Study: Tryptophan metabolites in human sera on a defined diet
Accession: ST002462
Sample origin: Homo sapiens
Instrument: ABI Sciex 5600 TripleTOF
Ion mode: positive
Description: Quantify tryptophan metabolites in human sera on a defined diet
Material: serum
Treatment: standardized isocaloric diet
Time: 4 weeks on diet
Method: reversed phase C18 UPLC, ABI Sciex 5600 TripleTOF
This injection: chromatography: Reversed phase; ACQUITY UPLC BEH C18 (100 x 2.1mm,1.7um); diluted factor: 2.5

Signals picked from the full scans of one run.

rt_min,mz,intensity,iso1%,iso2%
12.04,383.287,1.3e3,-,-
12.04,478.362,1.1e3,-,-
12.04,352.290,1.1e3,-,-
12.04,471.259,1.0e3,-,-
12.11,443.321,1.8e4,-,-
12.11,483.319,1.7e4,-,-
12.11,311.221,8.1e3,-,-
12.11,271.222,6.7e3,-,-
12.11,441.304,1.8e3,25,-
12.11,481.303,1.6e3,24,-
12.11,325.203,1.4e3,-,-
12.11,448.363,1.2e3,-,-
12.11,227.190,1.1e3,-,-
12.15,411.251,6.6e3,-,-
12.15,257.205,4.2e3,24,-
12.15,275.218,1.2e3,-,-
12.19,309.169,1.7e3,-,-
12.23,425.308,6.5e3,-,-
12.23,461.334,6.3e3,31,-
12.23,444.326,5.3e3,-,-
12.23,484.323,5.3e3,-,-
12.23,245.107,2.1e3,-,-
12.23,281.206,1.5e3,-,-
12.27,334.276,4.2e3,-,-
12.27,297.203,1.6e3,-,-
12.27,467.286,1.4e3,23,-
12.27,149.038,1.1e3,-,-
12.27,403.317,1.1e3,21,-
12.31,331.231,2.4e3,-,-
12.31,383.289,1.1e3,-,-
12.34,397.270,1.7e4,21,-
12.34,54.012,1.5e4,-,-
12.34,369.271,7.9e3,-,-
12.34,357.272,7.8e3,22,-
12.34,323.223,3.3e3,-,-
12.34,375.284,2.0e3,20,-
12.34,283.224,1.6e3,-,-
12.34,350.276,1.3e3,-,-
12.34,301.239,1.3e3,-,-
12.38,329.273,2.8e3,26,-
